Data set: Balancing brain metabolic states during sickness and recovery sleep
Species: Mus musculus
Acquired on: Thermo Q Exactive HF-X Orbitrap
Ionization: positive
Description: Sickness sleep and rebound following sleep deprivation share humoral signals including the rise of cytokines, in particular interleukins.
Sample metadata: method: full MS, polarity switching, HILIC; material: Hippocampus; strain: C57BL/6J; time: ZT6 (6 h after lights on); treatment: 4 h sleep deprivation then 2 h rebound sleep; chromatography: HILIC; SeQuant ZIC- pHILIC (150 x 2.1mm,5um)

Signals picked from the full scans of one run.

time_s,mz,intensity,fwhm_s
570,458.0802,9.8e5,7
570,335.0635,9.8e5,10
570,278.0631,8.6e5,6
570,482.1974,6.8e5,9
570,194.1175,6.3e5,110
570,248.0528,4.4e5,6
570,356.0866,3.6e5,7
570,161.0961,3.3e5,84
570,115.0695,3.1e5,28
570,119.0581,2.9e5,6
571,231.0974,3.0e6,9
571,140.0107,1.6e6,17
571,284.0527,1.0e6,8
571,302.0632,1.0e6,9
571,190.0474,1.0e6,8
571,250.9980,6.8e5,8
571,345.0340,6.7e5,6
571,430.0856,4.0e5,7
571,519.0383,3.3e5,6
572,113.0709,1.6e6,8
572,497.0561,1.2e6,7
572,420.1624,3.8e5,13
574,97.0284,3.2e6,6
574,205.0819,1.5e6,9
574,378.0709,1.1e6,9
574,106.0862,7.1e5,19
574,271.1034,7.1e5,19
574,360.1495,6.6e5,12
574,813.1491,5.8e5,7
574,511.0960,5.6e5,9
574,263.0872,5.1e5,8
574,195.0878,4.9e5,109
574,360.0601,4.7e5,8
574,508.1085,3.9e5,8
574,177.1000,3.6e5,7
575,649.0784,2.1e6,7
575,347.0247,1.4e6,9
575,112.0505,1.2e6,10
575,342.0694,1.0e6,9
575,671.0605,7.3e5,6
575,264.0394,5.8e5,9
575,501.0068,4.4e5,8
575,70.0651,3.6e5,9
576,336.1397,2.6e6,9
576,345.0714,6.6e5,12
577,358.1216,3.1e5,9
578,218.1135,1.0e6,7
578,212.0889,7.2e5,13
578,488.3941,4.4e5,94
578,156.0724,3.8e5,15
578,884.1141,3.8e5,7
578,495.0403,3.6e5,6
578,428.1756,3.4e5,6
579,239.1389,2.9e6,89
579,190.1073,1.4e6,103
579,582.0603,1.1e6,9
579,241.1212,6.3e5,8
579,544.4566,5.2e5,46
579,638.0556,3.5e5,8
579,140.0178,3.0e5,7
580,98.9842,5.4e6,8
580,125.0709,1.9e6,205
580,102.1277,1.5e6,63
580,260.0527,9.6e5,8
580,186.0780,6.8e5,6
580,93.0447,6.0e5,9
580,193.1336,5.0e5,41
580,234.0770,4.9e5,25
580,112.0869,3.8e5,22
580,263.1112,3.7e5,8
580,192.9873,3.6e5,8
580,165.1135,3.5e5,63
580,431.0725,3.4e5,8
580,452.2171,3.3e5,9
580,542.0682,3.3e5,8
580,176.0665,3.0e5,7
581,223.1189,5.9e6,9
581,194.0845,5.8e6,78
581,171.1128,4.0e6,75
581,171.0053,3.4e6,9
581,224.1029,2.4e6,9
581,191.0662,1.8e6,8
581,112.5551,1.7e6,9
581,188.0318,1.5e6,9
581,242.1266,1.1e6,9
581,157.0739,7.4e5,10
581,214.0990,7.1e5,92
581,212.0703,6.1e5,15
581,270.1003,5.1e5,9
581,848.2098,4.9e5,7
581,179.1291,4.2e5,8
581,255.0642,4.0e5,10
583,121.0684,5.1e6,9
583,262.1031,1.4e6,18
583,95.0604,7.9e5,9
583,126.0549,5.0e5,19
583,182.0561,3.6e5,8
584,114.0662,5.4e6,28
584,144.0656,1.3e6,10
584,771.1140,6.6e5,6
584,625.1148,6.2e5,10
584,405.0090,5.4e5,10
584,630.0702,5.2e5,9
584,121.5700,5.0e5,6
585,608.0882,6.3e6,8
585,277.1392,4.0e6,9
585,204.0867,3.9e6,9
585,138.0549,3.0e6,8
585,134.0447,2.9e6,16
585,186.0758,2.1e6,8
585,819.1240,8.5e5,7
585,234.0249,6.9e5,7
585,96.0444,5.3e5,9
585,616.0445,5.1e5,7
585,168.0655,3.2e5,10
585,216.0143,3.0e5,7
585,395.1086,3.0e5,7
586,423.0784,5.7e6,7
586,249.0451,2.5e6,9
586,290.0201,1.8e6,8
586,148.0716,6.3e5,8
586,213.0400,6.0e5,9
586,338.3413,5.7e5,83
586,483.0451,4.1e5,7
586,239.0313,4.0e5,8
586,195.0166,3.6e5,7
586,519.1263,3.0e5,8
587,423.1303,1.0e6,8
587,516.4254,7.4e5,57
587,184.0928,5.5e5,17
587,240.1421,3.9e5,89
587,428.0154,3.4e5,8
588,214.0907,4.2e6,84
588,639.0718,3.9e6,6
588,384.1495,1.7e6,9
588,324.0587,1.5e6,9
588,215.1025,1.2e6,9
588,615.1538,1.1e6,8
588,241.0487,8.8e5,7
588,282.1181,7.4e5,10
588,212.0679,5.7e5,8
588,198.0760,4.6e5,9
588,603.9998,3.2e5,7
589,136.0618,4.5e6,37
589,855.0652,3.6e6,7
589,450.0180,1.6e6,8
589,560.0897,1.1e6,6
589,506.0135,8.8e5,7
589,192.0323,3.1e5,17
590,353.0617,1.7e6,6
590,776.0828,1.5e6,7
590,175.0825,1.1e6,8
590,107.0074,8.0e5,9
590,107.0086,6.5e5,9
591,235.0923,1.2e6,11
591,697.1005,5.4e5,4
591,639.1234,5.3e5,13
591,217.0817,3.3e5,9
591,371.0357,3.0e5,8
593,490.0728,5.6e6,7
593,250.0932,1.9e6,8
593,298.0964,8.0e5,9
593,186.0775,5.5e5,9
593,180.0865,5.2e5,8
593,142.0398,4.3e5,8
593,184.0538,3.9e5,12
593,131.1179,3.4e5,58
593,231.0261,3.4e5,11
593,141.0910,3.3e5,37
594,710.0737,1.7e6,7
594,220.0035,1.0e6,6
594,278.1243,8.1e5,8
594,631.0916,7.1e5,6
594,343.0116,6.5e5,4
594,271.1050,6.4e5,8
594,851.0929,6.1e5,4
594,213.0947,5.4e5,60
594,215.0942,3.8e5,47
594,466.0198,3.1e5,4
594,248.0526,3.1e5,7
595,353.1135,9.6e5,8
596,424.0638,5.0e6,7
596,135.1015,2.7e6,6
596,88.1120,1.2e6,103
596,565.0828,1.2e6,7
596,164.0082,9.7e5,12
596,207.1240,5.7e5,59
596,305.0269,5.5e5,9
596,422.9780,5.0e5,7
596,706.1015,3.5e5,4
596,663.0595,3.2e5,4
596,299.9697,3.1e5,4
597,114.0661,4.3e6,19
597,247.1286,1.3e6,8
597,589.0283,7.5e5,6
597,459.0086,4.2e5,9
597,372.0450,3.7e5,12
597,687.0051,3.7e5,4
597,143.0233,3.3e5,10
597,448.0094,3.1e5,4
